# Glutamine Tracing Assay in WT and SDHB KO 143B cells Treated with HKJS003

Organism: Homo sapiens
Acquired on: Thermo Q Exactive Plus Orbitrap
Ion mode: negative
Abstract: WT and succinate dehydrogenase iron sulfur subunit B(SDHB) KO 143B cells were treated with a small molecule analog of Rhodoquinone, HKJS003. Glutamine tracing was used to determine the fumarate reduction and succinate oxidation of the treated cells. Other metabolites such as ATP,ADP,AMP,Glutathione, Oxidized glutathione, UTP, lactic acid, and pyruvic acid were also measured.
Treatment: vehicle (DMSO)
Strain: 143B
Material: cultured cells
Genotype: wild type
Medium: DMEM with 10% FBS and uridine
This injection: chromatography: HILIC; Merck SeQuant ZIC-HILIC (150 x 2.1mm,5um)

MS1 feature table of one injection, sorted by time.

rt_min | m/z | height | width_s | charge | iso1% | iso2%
14.64 | 194.057 | 1.0e5 | 38 | - | - | -
14.64 | 178.073 | 9.9e4 | 27 | - | - | -
14.64 | 181.072 | 9.6e4 | 14 | - | - | -
14.64 | 164.057 | 9.6e4 | 27 | - | - | -
14.64 | 259.095 | 8.8e4 | 7 | - | - | -
14.64 | 156.041 | 8.6e4 | 16 | - | - | -
14.64 | 84.027 | 8.5e4 | 9 | - | - | -
14.64 | 130.050 | 7.5e4 | 30 | - | - | -
14.64 | 190.081 | 6.8e4 | 9 | - | - | -
14.64 | 222.078 | 6.7e4 | 48 | - | - | -
14.64 | 273.111 | 6.4e4 | 26 | - | - | -
14.64 | 211.134 | 6.3e4 | 36 | - | - | -
14.66 | 117.020 | 3.8e5 | 6 | - | - | -
14.66 | 158.035 | 2.3e5 | 64 | - | - | -
14.66 | 212.094 | 2.0e5 | 110 | - | - | -
14.66 | 211.073 | 1.8e5 | 85 | - | - | -
14.66 | 118.004 | 1.7e5 | 33 | - | - | -
14.66 | 143.036 | 1.6e5 | 64 | - | - | -
14.66 | 189.041 | 1.5e5 | 65 | - | - | -
14.66 | 155.036 | 1.5e5 | 55 | - | - | -
14.66 | 219.088 | 1.4e5 | 58 | - | - | -
14.66 | 115.029 | 1.4e5 | 65 | - | - | -
14.66 | 97.003 | 1.3e5 | 69 | - | - | -
14.66 | 182.056 | 1.2e5 | 82 | - | - | -
14.66 | 144.019 | 1.2e5 | 45 | - | - | -
14.66 | 180.041 | 1.1e5 | 49 | - | - | -
14.66 | 164.065 | 1.0e5 | 88 | - | - | -
14.66 | 135.038 | 1.0e5 | 39 | - | - | -
14.66 | 201.089 | 9.7e4 | 117 | - | - | -
14.66 | 197.083 | 9.6e4 | 82 | - | - | -
14.66 | 124.014 | 9.5e4 | 9 | - | - | -
14.66 | 172.070 | 9.4e4 | 84 | - | - | -
14.66 | 160.070 | 9.1e4 | 36 | - | - | -
14.66 | 187.073 | 9.0e4 | 61 | - | - | -
14.66 | 168.077 | 8.7e4 | 6 | - | - | -
14.66 | 215.068 | 8.5e4 | 82 | - | - | -
14.66 | 131.043 | 8.4e4 | 23 | - | - | -
14.66 | 158.054 | 8.2e4 | 27 | - | - | -
14.66 | 149.082 | 7.9e4 | 14 | - | - | -
14.66 | 92.013 | 7.5e4 | 9 | - | - | -
14.66 | 165.066 | 7.1e4 | 64 | - | - | -
14.66 | 195.067 | 6.8e4 | 6 | - | - | -
14.66 | 174.030 | 6.5e4 | 33 | - | - | -
14.66 | 171.030 | 6.1e4 | 9 | - | - | -
14.66 | 192.089 | 5.9e4 | 9 | - | - | -
14.69 | 232.084 | 1.7e5 | 33 | - | - | -
14.69 | 242.105 | 1.4e5 | 6 | - | - | -
14.69 | 132.039 | 1.3e5 | 58 | - | - | -
14.69 | 137.071 | 8.3e4 | 20 | - | - | -
14.69 | 145.040 | 8.2e4 | 6 | - | - | -
14.69 | 93.000 | 6.4e4 | 48 | - | - | -
14.69 | 245.079 | 5.6e4 | 7 | - | - | -
14.69 | 99.027 | 5.4e4 | 9 | - | - | -
14.73 | 149.060 | 6.0e4 | 9 | - | - | -
14.73 | 105.037 | 5.7e4 | 6 | - | - | -
14.78 | 211.062 | 5.9e4 | 7 | - | - | -
14.78 | 159.893 | 5.3e4 | 7 | - | - | -
14.81 | 156.066 | 6.2e4 | 7 | - | - | -
14.81 | 106.048 | 5.9e4 | 6 | - | - | -
14.81 | 123.067 | 5.8e4 | 10 | - | - | -
14.83 | 117.020 | 2.5e5 | 7 | - | - | -
14.83 | 119.035 | 1.1e5 | 22 | - | - | -
14.83 | 181.072 | 7.2e4 | 19 | - | - | -
14.83 | 118.950 | 7.1e4 | 42 | - | - | -
14.83 | 93.045 | 6.9e4 | 32 | - | - | -
14.83 | 106.044 | 6.0e4 | 7 | - | - | -
14.86 | 137.054 | 9.7e4 | 56 | - | - | -
14.86 | 217.084 | 9.2e4 | 64 | - | - | -
14.86 | 112.003 | 9.1e4 | 80 | - | - | -
14.86 | 84.027 | 8.3e4 | 22 | - | - | -
14.86 | 108.032 | 8.1e4 | 17 | - | - | -
14.86 | 136.891 | 7.6e4 | 71 | - | - | -
14.86 | 149.082 | 7.6e4 | 20 | - | - | -
14.86 | 194.057 | 7.4e4 | 23 | - | - | -
14.86 | 186.067 | 7.1e4 | 22 | - | - | -
14.86 | 176.065 | 7.0e4 | 22 | - | - | -
14.86 | 168.077 | 7.0e4 | 17 | - | - | -
14.86 | 156.041 | 6.3e4 | 26 | - | - | -
14.86 | 80.010 | 6.1e4 | 9 | - | - | -
14.86 | 121.059 | 6.0e4 | 10 | - | - | -
14.86 | 131.043 | 6.0e4 | 17 | - | - | -
14.86 | 105.037 | 5.8e4 | 14 | - | - | -
14.86 | 181.051 | 5.6e4 | 10 | - | - | -
14.86 | 163.069 | 5.3e4 | 6 | - | - | -
14.88 | 188.046 | 7.6e4 | 22 | - | - | -
14.95 | 161.913 | 6.2e4 | 16 | - | - | -
14.95 | 150.001 | 6.1e4 | 7 | - | - | -
14.98 | 156.066 | 7.3e4 | 9 | - | - | -
14.98 | 125.060 | 5.7e4 | 10 | - | - | -
15.02 | 174.946 | 6.4e4 | 38 | - | - | -
15.05 | 178.073 | 7.3e4 | 26 | - | - | -
15.05 | 119.043 | 5.3e4 | 10 | - | - | -
15.05 | 134.054 | 5.2e4 | 9 | - | - | -
15.07 | 200.173 | 7.2e4 | 67 | - | - | -
15.07 | 95.060 | 5.2e4 | 10 | - | - | -
15.10 | 84.989 | 6.2e4 | 35 | - | - | -
15.12 | 105.037 | 5.8e4 | 25 | - | - | -
15.14 | 122.032 | 5.8e4 | 6 | - | - | -
15.19 | 156.066 | 6.8e4 | 26 | - | - | -
15.19 | 168.102 | 6.3e4 | 36 | - | - | -
